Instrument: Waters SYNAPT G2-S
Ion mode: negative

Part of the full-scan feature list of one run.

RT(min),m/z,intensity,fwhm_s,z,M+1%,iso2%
11.65,412.288,2.3e3,4,1,20,-
11.65,803.563,1.9e3,10,-,-,-
11.65,805.526,4.1e2,5,-,-,-
11.68,867.510,2.0e3,11,-,-,-
11.68,841.453,3.6e2,13,-,-,-
11.70,267.232,2.6e3,4,-,-,-
11.70,494.324,2.4e3,7,-,-,-
11.70,492.345,1.8e3,7,1,27,-
11.70,775.547,1.2e3,6,-,-,-
11.70,848.552,8.6e2,5,1,25,-
11.70,822.435,7.0e2,24,-,-,-
11.70,848.447,5.6e2,21,-,-,-
11.70,606.377,3.8e2,12,-,-,-
11.70,724.530,3.6e2,7,-,-,-
11.71,806.568,4.3e2,13,-,-,-
11.74,650.402,5.9e2,6,-,-,-
11.78,840.464,4.7e2,11,-,-,-
11.78,887.430,3.6e2,10,-,-,-
11.79,728.529,4.0e2,6,-,-,-
11.81,419.179,2.8e3,4,-,-,-
11.83,773.517,4.0e2,6,-,-,-
11.85,267.116,7.3e2,28,1,20,-
11.86,879.597,4.8e2,10,-,-,-
11.88,886.429,7.4e2,18,-,-,-
11.93,844.469,8.6e2,9,1,23,-
11.94,357.279,2.8e3,3,-,-,-
11.94,878.563,1.5e3,12,-,-,-
11.94,794.502,6.9e2,8,-,-,-
11.94,820.573,6.4e2,12,-,-,-
11.94,312.236,4.7e2,13,-,-,-
11.94,869.536,3.9e2,9,-,-,-
11.96,355.157,3.8e3,3,-,-,-
11.96,793.553,3.5e3,8,-,-,-
11.96,774.540,3.2e3,10,1,48,-
11.96,872.561,3.1e3,15,1,51,-
11.96,846.546,3.0e3,36,1,64,20
11.96,842.461,2.9e3,53,-,-,-
11.96,772.523,2.3e3,10,1,59,-
11.96,763.508,2.3e3,8,-,-,-
11.96,867.509,2.0e3,10,-,-,-
11.96,884.561,1.8e3,34,1,45,-
11.96,419.180,1.6e3,7,-,-,-
11.96,728.520,1.6e3,8,1,36,-
11.96,795.569,1.6e3,10,-,-,-
11.96,760.489,1.5e3,7,-,-,-
11.96,745.546,1.5e3,8,-,-,-
11.96,439.284,1.4e3,10,1,30,-
11.96,724.520,1.3e3,8,-,-,-
11.96,524.277,1.2e3,9,-,-,-
11.96,912.592,1.1e3,44,-,-,-
11.96,910.576,7.6e2,34,1,71,-
11.96,841.496,7.3e2,10,-,-,-
11.96,754.534,6.1e2,4,-,-,-
11.96,819.567,5.4e2,7,-,-,-
11.96,328.231,5.2e2,6,-,-,-
11.96,698.510,4.9e2,5,-,-,-
11.96,756.555,4.4e2,6,-,-,-
11.96,604.360,4.2e2,7,-,-,-
11.96,752.555,4.2e2,7,1,43,-
11.96,528.308,4.0e2,5,-,-,-
11.96,688.381,3.8e2,8,-,-,-
11.96,736.527,3.8e2,8,-,-,-
11.96,791.485,3.8e2,19,1,68,-
11.96,771.559,3.8e2,13,-,-,-
11.98,749.526,1.6e3,8,-,-,-
11.98,781.554,1.5e3,8,1,31,-
11.98,776.521,1.4e3,9,-,-,-
11.98,303.232,1.4e3,9,-,-,-
11.98,770.502,9.5e2,10,-,-,-
11.98,750.505,9.0e2,10,1,45,-
11.98,789.513,9.0e2,10,-,-,-
11.98,803.572,8.3e2,7,-,-,-
11.98,899.577,8.0e2,12,-,-,-
11.98,664.586,7.9e2,7,1,30,-
11.98,736.488,7.5e2,6,1,43,-
11.98,663.444,6.4e2,8,-,-,-
11.98,796.514,6.1e2,12,-,-,-
11.98,526.292,6.0e2,9,-,-,-
11.98,816.536,4.9e2,8,-,-,-
11.98,768.220,4.7e2,10,-,-,-
11.98,779.537,4.6e2,10,-,-,-
11.98,778.552,4.3e2,8,-,-,-
11.98,887.434,4.3e2,20,1,72,-
11.98,751.543,4.0e2,10,-,-,-
11.98,855.556,3.7e2,8,-,-,-
11.98,284.268,3.7e2,9,-,-,-
11.99,771.514,1.2e3,11,-,-,-
11.99,846.435,7.3e2,11,-,-,-
11.99,879.573,7.0e2,13,-,-,-
11.99,796.519,6.4e2,10,-,-,-
11.99,743.484,5.9e2,9,1,44,-
11.99,778.500,4.6e2,14,-,-,-
12.01,868.516,1.1e3,8,-,-,-
12.01,913.596,9.2e2,8,-,-,-
12.01,804.547,7.4e2,7,-,-,-
12.01,804.515,7.4e2,8,1,64,42
12.01,712.490,7.0e2,14,1,52,-
12.01,480.308,6.3e2,6,-,-,-
12.01,777.558,4.5e2,11,1,56,-
12.01,844.521,4.0e2,28,-,-,-
12.01,897.570,3.9e2,5,-,-,-
12.03,780.551,2.7e3,10,-,-,-
12.03,357.279,2.4e3,3,-,-,-
12.03,457.287,2.0e3,6,1,33,-
12.03,778.535,9.6e2,8,-,-,-
12.03,854.587,8.5e2,35,-,-,-
12.03,844.502,6.8e2,11,1,54,-
12.03,838.555,5.7e2,8,-,-,-
12.03,777.522,5.7e2,8,-,-,-
12.03,820.585,4.4e2,15,1,46,-
12.03,724.490,4.3e2,5,-,-,-
12.03,923.544,3.8e2,9,-,-,-
12.03,832.515,3.7e2,8,-,-,-
12.05,782.562,5.3e2,12,-,-,-
12.05,591.310,4.2e2,4,-,-,-
12.05,886.571,3.9e2,48,-,-,-
12.06,805.576,6.0e2,13,-,-,-
12.11,307.264,2.8e3,4,-,-,-
12.14,770.548,1.0e3,6,1,18,-
12.14,283.263,9.7e2,22,-,-,-
12.14,843.509,4.8e2,10,-,-,-
12.16,898.543,1.5e3,16,1,61,-
12.16,867.517,1.3e3,13,-,-,-
12.16,485.272,7.8e2,5,1,30,-
12.16,870.549,4.9e2,7,-,-,-
12.16,371.279,4.7e2,9,-,-,-
12.16,936.592,4.6e2,12,1,28,-
12.16,922.542,4.1e2,6,-,-,-
12.18,843.463,1.7e3,58,-,-,-
12.18,869.470,1.0e3,37,-,-,-
12.18,874.578,8.0e2,13,-,-,-
12.18,591.310,3.8e2,4,-,-,-
12.18,839.560,3.8e2,4,-,-,-
12.19,874.551,6.5e2,8,-,-,-
12.19,479.247,4.9e2,9,-,-,-
12.19,804.502,4.1e2,12,-,-,-
12.21,815.528,1.2e3,6,1,82,27
12.21,880.572,4.2e2,15,-,-,-
12.21,674.400,3.9e2,6,-,-,-
12.23,134.895,8.9e2,8,-,-,-
12.23,854.553,6.8e2,16,-,-,-
12.23,841.427,3.9e2,4,-,-,-
12.29,802.545,6.4e2,11,1,47,-
12.29,942.602,5.0e2,15,-,-,-
12.31,868.525,9.4e2,13,1,52,41
12.31,605.330,8.8e2,7,-,-,-
12.33,135.971,5.5e2,33,-,-,-
12.33,457.285,3.9e2,8,-,-,-
12.33,505.333,3.6e2,15,-,-,-
12.34,269.248,2.0e3,4,-,-,-
12.34,333.280,7.4e2,9,-,-,-
12.34,931.615,5.1e2,10,-,-,-
12.34,836.437,4.8e2,31,1,44,-
12.34,748.530,3.9e2,5,-,-,-
12.34,778.498,3.7e2,9,1,54,-
12.36,877.568,5.1e2,9,-,-,-
12.36,895.553,3.8e2,17,-,-,-
12.38,295.264,8.7e2,5,-,-,-
12.38,747.518,4.7e2,13,-,-,-
12.38,296.267,3.7e2,4,-,-,-
12.39,854.592,7.7e2,14,-,-,-
12.39,802.567,5.5e2,25,-,-,-
12.47,844.460,4.0e2,21,-,-,-
12.56,841.508,3.7e2,6,-,-,-
12.56,780.558,3.7e2,20,-,-,-
12.61,536.502,5.7e2,8,-,-,-
12.63,582.507,2.0e3,9,1,35,11
12.67,844.489,3.6e2,14,-,-,-
12.69,860.440,4.9e2,8,-,-,-
12.69,873.565,3.7e2,14,-,-,-
12.71,793.499,7.4e2,5,-,-,-
12.71,876.553,7.1e2,10,-,-,-
12.71,869.469,6.9e2,24,-,-,-
12.71,786.500,6.4e2,16,1,51,-
12.71,846.536,5.0e2,8,-,-,-
12.71,572.478,4.1e2,15,-,-,-
12.73,736.490,4.0e3,6,1,46,-
12.73,752.520,2.7e3,7,1,46,14
12.73,794.566,2.5e3,6,1,45,14
12.73,820.517,2.3e3,14,1,73,21
12.73,409.310,2.1e3,4,-,-,-
12.73,760.489,2.0e3,4,1,44,-
12.73,769.500,1.8e3,16,1,41,-
12.73,792.554,1.7e3,8,1,69,-
12.73,750.541,1.6e3,6,1,52,-
12.73,914.574,1.3e3,19,1,45,-
12.73,500.277,1.3e3,7,1,33,-
12.73,771.514,1.3e3,24,-,-,-
12.73,931.604,1.1e3,27,1,30,18
12.73,795.515,9.7e2,14,1,59,-
12.73,327.232,9.2e2,8,-,-,-
12.73,818.568,8.1e2,6,1,57,45
12.73,841.499,8.0e2,29,-,-,-
12.73,942.605,7.8e2,20,1,51,-
12.73,786.507,7.5e2,6,1,44,-
12.73,508.340,7.2e2,13,-,-,-
12.73,776.554,6.9e2,19,1,37,-
12.73,774.536,6.7e2,4,1,54,-
12.73,841.439,6.6e2,38,-,-,-
12.73,894.546,6.2e2,11,-,-,-
